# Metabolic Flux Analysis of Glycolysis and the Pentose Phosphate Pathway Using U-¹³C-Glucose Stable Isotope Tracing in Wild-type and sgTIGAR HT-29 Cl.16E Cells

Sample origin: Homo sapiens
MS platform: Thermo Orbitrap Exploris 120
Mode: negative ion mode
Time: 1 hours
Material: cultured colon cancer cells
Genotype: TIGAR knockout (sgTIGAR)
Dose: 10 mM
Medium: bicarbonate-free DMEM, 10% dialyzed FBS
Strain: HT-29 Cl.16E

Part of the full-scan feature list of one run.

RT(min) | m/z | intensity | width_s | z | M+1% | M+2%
3.71 | 101.0244 | 9.0e5 | 2 | - | - | -
3.71 | 85.0295 | 8.9e5 | 1 | - | - | -
3.71 | 455.1629 | 6.4e5 | 1 | - | - | -
3.71 | 154.0623 | 5.1e5 | 2 | - | - | -
3.71 | 269.0794 | 4.7e5 | 2 | - | - | -
3.71 | 211.0726 | 3.3e5 | 2 | - | - | -
3.71 | 365.1395 | 1.7e5 | 3 | - | - | -
3.71 | 71.0139 | 1.8e6 | 2 | 1 | 5 | 13
3.71 | 149.0551 | 1.1e6 | 3 | - | - | -
3.71 | 90.0188 | 8.1e5 | 3 | - | - | -
3.71 | 87.0273 | 6.2e5 | 3 | - | - | -
3.71 | 158.9889 | 4.7e5 | 1 | - | - | -
3.71 | 87.0087 | 3.5e5 | 3 | - | - | -
3.71 | 131.0445 | 3.3e5 | 2 | - | - | -
3.71 | 183.0606 | 3.0e5 | 2 | - | - | -
3.71 | 143.0350 | 2.8e5 | 3 | - | - | -
3.71 | 134.0361 | 1.8e5 | 2 | - | - | -
3.72 | 136.0518 | 9.7e5 | 2 | - | - | -
3.72 | 76.0396 | 7.5e5 | 2 | - | - | -
3.72 | 100.0306 | 6.3e5 | 3 | - | - | -
3.72 | 102.0463 | 2.7e5 | 2 | - | - | -
3.72 | 117.0379 | 2.5e5 | 2 | - | - | -
3.72 | 662.7666 | 1.9e5 | 13 | - | - | -
3.72 | 113.0244 | 1.3e6 | 2 | 1 | 7 | -
3.72 | 161.0455 | 4.4e5 | 3 | - | - | -
3.72 | 73.0295 | 3.5e5 | 5 | - | - | -
3.72 | 131.0350 | 2.4e5 | 2 | - | - | -
3.72 | 77.0155 | 2.2e5 | 2 | - | - | -
3.73 | 132.9464 | 1.2e6 | 2 | - | - | -
3.74 | 113.0245 | 1.4e6 | 3 | - | - | -
3.74 | 71.0139 | 8.5e5 | 2 | - | - | -
3.74 | 172.0010 | 2.0e5 | 3 | - | - | -
3.74 | 130.0874 | 8.8e5 | 18 | - | - | -
3.74 | 156.9849 | 1.9e5 | 5 | - | - | -
3.75 | 71.8755 | 3.2e5 | 1 | - | - | -
3.76 | 123.0485 | 6.4e5 | 2 | - | - | -
3.76 | 624.8289 | 5.4e5 | 6 | - | - | -
3.76 | 332.8959 | 1.8e5 | 6 | - | - | -
3.77 | 330.8979 | 9.6e5 | 7 | - | - | -
3.77 | 230.9234 | 4.5e5 | 6 | - | - | -
3.77 | 156.9863 | 4.1e5 | 3 | - | - | -
3.77 | 250.9728 | 3.0e5 | 2 | - | - | -
3.77 | 623.8349 | 1.8e5 | 5 | - | - | -
3.78 | 152.9959 | 1.8e6 | 2 | - | - | -
3.78 | 426.8774 | 1.1e6 | 7 | - | - | -
3.78 | 338.9690 | 6.6e5 | 10 | 1 | 12 | -
3.78 | 760.7433 | 1.9e5 | 6 | - | - | -
3.78 | 822.7814 | 1.8e5 | 5 | - | - | -
3.78 | 848.8252 | 1.7e5 | 3 | - | - | -
3.79 | 534.9227 | 5.4e5 | 9 | - | - | -
3.79 | 916.7623 | 3.7e5 | 7 | - | - | -
3.79 | 436.9458 | 6.7e5 | 10 | - | - | -
3.79 | 71.8755 | 5.6e5 | 2 | - | - | -
3.79 | 232.9208 | 1.9e5 | 6 | - | - | -
3.80 | 826.8561 | 8.5e5 | 8 | 1 | 25 | -
3.80 | 299.0025 | 4.0e5 | 9 | - | - | -
3.80 | 312.9325 | 2.5e5 | 3 | - | - | -
3.80 | 884.7632 | 9.3e5 | 7 | 1 | 22 | -
3.80 | 356.9411 | 6.3e5 | 6 | - | - | -
3.80 | 533.9283 | 3.1e5 | 10 | - | - | -
3.80 | 981.7442 | 2.9e5 | 6 | - | - | -
3.80 | 729.8825 | 2.8e5 | 6 | - | - | -
3.80 | 606.8625 | 2.3e5 | 5 | - | - | -
3.80 | 215.0334 | 1.9e5 | 2 | - | - | -
3.81 | 328.9005 | 1.6e6 | 7 | 1 | 10 | -
3.81 | 745.8563 | 1.3e6 | 6 | - | - | -
3.81 | 720.8085 | 6.6e5 | 6 | - | - | -
3.81 | 201.0709 | 4.2e5 | 7 | - | - | -
3.81 | 142.9752 | 4.0e5 | 8 | - | - | -
3.81 | 396.9794 | 3.3e5 | 7 | - | - | -
3.81 | 494.9566 | 3.1e5 | 6 | - | - | -
3.81 | 690.8075 | 2.3e5 | 6 | - | - | -
3.81 | 508.8866 | 2.3e5 | 5 | - | - | -
3.81 | 858.7204 | 2.2e5 | 8 | - | - | -
3.81 | 436.9062 | 2.1e5 | 6 | - | - | -
3.81 | 724.8039 | 1.8e5 | 7 | - | - | -
3.81 | 860.7182 | 1.8e5 | 10 | - | - | -
3.81 | 686.8110 | 1.8e6 | 8 | - | - | -
3.81 | 128.0353 | 1.6e6 | 2 | - | - | -
3.81 | 88.0404 | 3.9e5 | 5 | - | - | -
3.81 | 589.8374 | 2.1e5 | 6 | - | - | -
3.81 | 626.8269 | 1.9e5 | 7 | - | - | -
3.82 | 784.7880 | 1.6e6 | 7 | 1 | 20 | -
3.82 | 454.9175 | 8.2e5 | 6 | - | - | -
3.82 | 730.8769 | 6.6e5 | 8 | 1 | 23 | -
3.82 | 552.8944 | 5.9e5 | 6 | - | - | -
3.82 | 526.8519 | 5.2e5 | 7 | - | - | -
3.82 | 944.8035 | 4.6e5 | 6 | 1 | 22 | 22
3.82 | 818.7856 | 4.4e5 | 7 | - | - | -
3.82 | 820.7835 | 4.2e5 | 7 | - | - | -
3.82 | 828.8542 | 4.2e5 | 8 | - | - | -
3.82 | 82.7619 | 3.5e5 | 6 | - | - | -
3.82 | 918.7602 | 3.5e5 | 6 | - | - | -
3.82 | 338.9291 | 3.4e5 | 4 | - | - | -
3.82 | 148.0074 | 3.0e5 | 4 | - | - | -
3.82 | 72.0975 | 2.5e5 | 6 | - | - | -
3.82 | 1016.7369 | 2.1e5 | 2 | - | - | -
3.82 | 528.8499 | 1.7e5 | 5 | - | - | -
3.82 | 940.8066 | 1.8e6 | 6 | 1 | 26 | 82
3.82 | 650.8715 | 1.0e6 | 6 | 1 | 21 | 12
